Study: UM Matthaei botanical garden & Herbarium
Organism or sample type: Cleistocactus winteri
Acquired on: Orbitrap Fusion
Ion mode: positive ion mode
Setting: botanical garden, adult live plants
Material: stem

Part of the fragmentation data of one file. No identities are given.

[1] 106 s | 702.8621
90.9769=9.3
158.9637=15.9
226.9509=100.0
294.9381=5.4
362.9254=19.8
430.9128=5.9

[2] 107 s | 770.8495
90.9769=12.3
158.9638=19.2
226.9510=100.0
294.9384=5.7
362.9255=23.0
430.9133=10.7

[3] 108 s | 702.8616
90.9770=8.8
158.9638=15.1
226.9510=100.0
294.9388=5.7
362.9255=19.2
430.9134=5.1

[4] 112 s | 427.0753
143.9950=5.8
158.9962=7.3
170.9975=11.9
189.0071=10.9
201.0067=15.5
202.9626=5.6
219.0173=12.6
243.0172=24.8
261.0276=100.0
265.0235=11.6
279.0386=73.2
291.0387=17.0
321.0497=40.4
336.9650=12.8
337.0019=14.8
337.1387=5.6
427.0754=19.9

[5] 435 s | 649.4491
77.0068=5.0
103.9156=5.4
108.9965=5.4
155.0967=5.9
177.0879=100.0
193.1194=39.6
200.9545=6.3
207.0981=55.6
223.1295=90.3
253.1403=52.8
308.7875=6.8

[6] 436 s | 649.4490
144.8536=7.2
177.0881=100.0
192.0251=7.5
193.1192=44.8
207.0990=58.1
214.2172=5.9
222.2394=6.0
223.1298=94.4
253.1403=69.5
269.1725=9.8

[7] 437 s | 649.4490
110.1507=4.2
177.0879=100.0
193.1193=47.1
194.0520=4.8
199.8188=4.8
207.0985=51.1
223.1297=93.7
253.1405=57.8
283.1516=6.3
299.1826=7.7
336.8060=11.9
336.8563=5.8
336.9245=4.8
426.9124=5.9
512.2646=5.1
548.4092=5.3
613.8555=5.5

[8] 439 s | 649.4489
131.1066=4.3
177.0880=88.9
193.1191=33.7
207.0986=46.1
223.1298=100.0
251.1241=5.0
253.1400=52.5
269.1716=5.1
299.1827=8.1
369.2256=5.1

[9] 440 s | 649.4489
177.0880=98.9
193.1191=38.9
207.0985=50.3
223.1296=100.0
253.1401=53.7
269.1704=9.1
299.1820=7.5
369.2252=7.7

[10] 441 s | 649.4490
59.0496=4.2
131.1068=6.8
177.0880=100.0
193.1196=32.7
207.0987=61.7
223.1296=92.3
223.1501=5.6
253.1398=58.2
269.1715=7.6
299.1817=5.4
369.2233=5.9
588.8182=4.1

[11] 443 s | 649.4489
85.0035=4.6
131.1384=4.6
177.0880=100.0
193.1198=40.5
207.0984=51.7
222.9952=4.6
223.1296=88.4
253.1399=58.6
256.3113=4.9
267.1553=4.2
269.1716=5.3
283.1532=4.9
309.8890=4.1

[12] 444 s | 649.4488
53.0154=5.2
177.0879=100.0
193.1190=32.4
207.0986=37.3
223.1301=77.2
253.1394=48.6

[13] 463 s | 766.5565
68.9967=0.9
95.0860=1.5
153.8311=1.1
184.0730=11.1
195.0025=11.3
204.0974=5.5
302.1557=1.1
594.4547=1.9
746.7959=2.5
766.5557=100.0

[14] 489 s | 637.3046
57.0706=7.1
337.0227=14.2
393.0854=19.2
469.1176=8.4
525.1793=45.8
581.2415=100.0
637.3051=28.9

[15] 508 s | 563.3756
131.1063=4.2
177.0880=100.0
193.1193=9.4
207.0986=95.0
223.1298=47.9
253.1402=71.3
283.1506=20.9
329.1934=12.8
369.2239=6.0
